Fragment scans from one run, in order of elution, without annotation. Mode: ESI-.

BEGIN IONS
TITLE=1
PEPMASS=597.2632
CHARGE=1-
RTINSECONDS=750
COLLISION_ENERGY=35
381.2867 5
452.4094 4
535.3173 3
552.3077 4
578.1913 8
579.2793 100
580.5045 3
END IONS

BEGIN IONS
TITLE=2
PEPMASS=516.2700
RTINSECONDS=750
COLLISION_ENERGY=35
212.2088 8
238.1525 3
239.1783 3
241.2105 9
256.1413 100
351.2385 2
369.2086 12
387.3403 9
472.3401 2
480.4045 4
486.3957 4
498.2558 45
END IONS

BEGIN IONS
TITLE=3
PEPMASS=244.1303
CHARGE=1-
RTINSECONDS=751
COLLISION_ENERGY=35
127.0201 2
182.1230 4
200.2103 4
208.2106 9
226.1062 100
227.1811 3
END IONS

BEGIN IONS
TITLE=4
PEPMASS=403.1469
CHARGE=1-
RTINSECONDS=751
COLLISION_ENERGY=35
132.0027 3
227.1391 4
229.0764 6
239.1379 3
256.2214 6
257.1503 100
258.2162 20
274.1551 5
287.0814 36
288.1952 43
311.2186 4
329.2726 9
337.1021 4
341.2728 8
355.1353 9
367.1796 12
373.1306 83
385.2138 36
END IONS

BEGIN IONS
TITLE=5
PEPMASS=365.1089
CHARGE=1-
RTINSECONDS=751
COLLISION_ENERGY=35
275.0949 100
317.0918 2
347.1557 4
END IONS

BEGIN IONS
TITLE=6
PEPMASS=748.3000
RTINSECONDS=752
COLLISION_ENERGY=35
226.0881 9
243.0420 9
244.2085 100
341.0320 8
383.1727 20
412.9103 3
442.8591 7
502.9944 11
591.4158 2
625.3062 3
650.2169 2
686.2924 5
702.9653 3
704.4792 5
712.3828 4
729.5820 17
730.3207 88
END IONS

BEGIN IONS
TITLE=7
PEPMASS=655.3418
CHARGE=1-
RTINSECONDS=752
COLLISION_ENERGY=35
521.3400 7
522.4142 5
637.3962 100
638.3735 78
END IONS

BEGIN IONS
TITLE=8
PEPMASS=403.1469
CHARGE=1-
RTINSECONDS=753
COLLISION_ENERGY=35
131.9886 3
229.1977 7
239.2303 4
256.2456 6
257.1587 100
258.2130 21
274.2159 3
287.0710 33
288.1579 41
311.2272 3
329.1868 13
337.1750 3
341.2283 9
355.2532 8
367.2287 10
373.1880 77
384.3817 8
385.2835 39
END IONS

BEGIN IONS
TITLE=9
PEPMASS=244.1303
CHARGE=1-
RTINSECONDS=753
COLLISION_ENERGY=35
126.9855 3
182.1907 4
200.1734 4
208.1178 9
226.0888 100
227.0741 3
END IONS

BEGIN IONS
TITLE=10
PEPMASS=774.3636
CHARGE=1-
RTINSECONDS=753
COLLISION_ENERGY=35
411.3371 5
412.2257 5
527.2120 2
615.5715 3
641.4584 8
658.6075 17
659.4681 100
712.4313 2
730.4753 4
738.4797 4
756.4559 23
END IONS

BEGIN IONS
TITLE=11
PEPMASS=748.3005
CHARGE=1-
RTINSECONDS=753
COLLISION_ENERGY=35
226.1897 13
243.1050 7
244.2132 100
341.0874 9
383.2437 16
443.0452 7
503.1177 13
686.4344 3
704.3170 3
712.3027 3
730.3340 75
END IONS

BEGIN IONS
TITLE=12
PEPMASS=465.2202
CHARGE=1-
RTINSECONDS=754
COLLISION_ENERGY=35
154.1520 7
175.0379 5
216.0806 5
228.0859 11
244.1288 44
248.1643 8
255.1734 5
273.1565 6
311.2314 5
331.9471 5
350.2305 10
351.3215 12
367.1104 9
376.3009 12
385.4293 8
421.2772 77
447.2714 100
448.4016 39
END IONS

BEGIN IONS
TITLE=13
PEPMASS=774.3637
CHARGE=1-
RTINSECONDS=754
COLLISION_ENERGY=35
411.2578 5
412.3100 5
615.4123 4
641.4720 6
658.6868 22
659.4494 100
712.3890 2
730.4689 3
738.4217 6
756.3914 24
END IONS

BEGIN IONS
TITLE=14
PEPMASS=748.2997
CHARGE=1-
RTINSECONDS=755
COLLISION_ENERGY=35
226.1572 12
243.2686 15
244.2038 100
341.0535 9
383.2452 20
443.0040 8
503.0743 11
703.4083 3
704.4034 3
729.6547 15
730.3802 32
END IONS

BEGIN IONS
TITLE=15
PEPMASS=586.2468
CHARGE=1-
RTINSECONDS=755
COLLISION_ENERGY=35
244.2370 8
299.2433 34
343.1599 34
453.4008 17
454.2053 6
470.2478 13
497.2341 5
498.4514 5
524.2744 7
541.3240 7
542.4149 15
549.2975 7
550.3123 8
555.3685 6
556.5038 5
567.2869 98
568.2632 100
569.4297 18
END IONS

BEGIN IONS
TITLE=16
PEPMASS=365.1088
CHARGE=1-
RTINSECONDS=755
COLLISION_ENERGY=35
128.9011 2
275.0707 100
317.0866 3
347.2394 4
END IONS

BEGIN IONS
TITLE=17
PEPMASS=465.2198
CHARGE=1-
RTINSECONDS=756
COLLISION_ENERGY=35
153.9224 14
154.9834 5
174.0056 6
244.1452 11
245.1422 6
290.1717 6
336.3073 17
350.3152 26
351.3960 17
367.4013 5
377.1177 14
401.2023 9
420.2458 11
421.2161 78
423.4027 9
447.3258 100
448.0379 20
448.6642 18
END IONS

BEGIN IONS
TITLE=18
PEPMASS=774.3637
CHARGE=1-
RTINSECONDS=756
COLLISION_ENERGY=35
411.3011 7
412.3818 5
615.4357 3
641.4705 8
644.3754 2
645.4309 3
658.6901 18
659.4365 100
730.5137 3
738.3431 4
755.7214 3
756.3851 21
END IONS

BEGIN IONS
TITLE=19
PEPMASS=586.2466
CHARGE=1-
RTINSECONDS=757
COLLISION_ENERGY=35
256.1917 6
299.2650 17
343.2387 13
413.4215 7
452.5123 6
453.2545 17
470.2951 15
496.2703 5
541.4381 10
542.2784 4
543.3619 6
549.3110 7
550.3391 7
555.3695 12
556.4037 7
567.2713 100
568.2777 94
569.3527 15
END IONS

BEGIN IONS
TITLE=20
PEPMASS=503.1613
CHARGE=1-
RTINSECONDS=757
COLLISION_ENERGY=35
240.1219 5
341.0690 30
374.1107 7
383.2320 30
388.2331 6
405.1815 7
416.3611 15
441.1920 14
442.4935 9
443.2010 21
455.2919 8
458.4962 6
459.2673 34
467.3194 6
472.4958 8
473.3105 27
484.2448 38
485.3148 100
END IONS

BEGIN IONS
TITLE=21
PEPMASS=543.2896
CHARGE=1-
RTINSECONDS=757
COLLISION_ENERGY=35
183.9789 6
224.0176 7
238.1411 30
242.1799 10
256.2091 100
266.1831 21
281.1867 8
299.2057 5
354.3502 6
396.3629 6
413.3233 22
414.4749 7
498.4622 7
499.3663 6
508.4391 6
524.2731 44
525.3318 90
526.4183 19
END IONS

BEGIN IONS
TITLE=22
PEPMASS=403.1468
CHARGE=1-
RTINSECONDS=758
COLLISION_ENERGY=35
229.2271 4
239.1923 9
257.1156 100
258.1422 31
275.1564 7
287.1364 36
288.1570 41
289.2082 7
329.2075 12
337.1175 3
341.1498 6
355.1848 6
367.2212 10
368.1709 7
373.2334 59
374.1991 14
385.1655 39
386.1574 47
END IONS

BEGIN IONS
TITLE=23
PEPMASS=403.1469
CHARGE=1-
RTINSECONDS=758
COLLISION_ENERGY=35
229.2254 7
239.1081 8
257.1149 100
258.1614 30
274.1675 3
275.2261 6
287.0890 35
288.1404 44
289.2347 6
329.2347 10
341.2398 7
355.2659 8
367.2104 9
368.2975 6
373.2481 62
374.2628 10
385.1693 41
386.1815 35
END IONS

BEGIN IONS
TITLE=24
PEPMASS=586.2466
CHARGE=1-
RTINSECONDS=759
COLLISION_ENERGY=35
299.1687 8
343.3372 6
399.3926 4
413.2768 5
441.3198 5
452.8188 6
453.4429 9
470.4001 11
475.2391 4
523.3822 4
541.3106 7
542.2643 8
549.1539 8
550.3742 15
555.3558 15
567.3139 100
568.3170 71
569.2390 5
END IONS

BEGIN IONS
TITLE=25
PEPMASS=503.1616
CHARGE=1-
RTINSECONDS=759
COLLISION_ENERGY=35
179.0660 5
184.9635 5
314.2389 7
330.2692 5
341.0629 33
373.3851 5
374.3089 12
383.2622 17
384.2791 7
402.2115 6
441.3094 16
443.0335 11
459.2379 37
467.1669 5
472.2537 11
473.1551 19
484.4870 44
485.3853 100
END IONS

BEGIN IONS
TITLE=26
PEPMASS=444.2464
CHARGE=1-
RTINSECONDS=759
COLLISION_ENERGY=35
127.9552 3
167.0607 2
187.1214 8
256.2132 40
296.2236 2
298.2998 2
315.2350 3
399.4158 4
400.3105 4
409.3156 3
414.3847 5
426.3121 100
427.2706 3
END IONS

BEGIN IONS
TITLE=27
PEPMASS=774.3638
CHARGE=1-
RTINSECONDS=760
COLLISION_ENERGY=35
411.3091 4
412.2860 7
527.3877 2
615.4645 2
616.4973 2
641.4339 9
642.4207 6
645.3572 3
646.5397 3
658.6622 14
659.4807 100
660.4345 71
730.4269 4
731.4677 4
738.3685 3
739.4982 5
756.3989 21
757.3973 39
END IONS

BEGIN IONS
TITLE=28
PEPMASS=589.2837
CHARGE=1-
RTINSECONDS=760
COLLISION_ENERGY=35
355.2156 3
444.3089 2
466.3748 3
474.1451 2
553.2751 6
570.8806 45
571.5078 100
END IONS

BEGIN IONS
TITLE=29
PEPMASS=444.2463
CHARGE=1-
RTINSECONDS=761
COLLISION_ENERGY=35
128.0346 2
167.0463 3
187.0607 7
256.1996 40
296.2438 4
298.1927 3
315.2601 6
399.3560 3
400.3631 4
414.4289 7
426.2431 100
427.3556 3
END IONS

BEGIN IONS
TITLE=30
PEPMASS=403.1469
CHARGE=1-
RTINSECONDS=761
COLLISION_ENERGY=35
229.1866 7
239.1824 10
256.3204 9
257.1606 100
258.1680 31
275.1293 8
287.1249 37
288.1549 47
289.1224 7
329.1866 11
341.2671 8
355.1758 8
367.1730 10
368.2340 8
373.2178 65
374.2427 14
385.1704 48
386.2616 46
END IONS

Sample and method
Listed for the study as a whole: food metagenome, blank sample
MS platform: LTQ-FT (Thermo Fisher Scientific)
Sample: organism: food metagenome; food: Natto
Dataset: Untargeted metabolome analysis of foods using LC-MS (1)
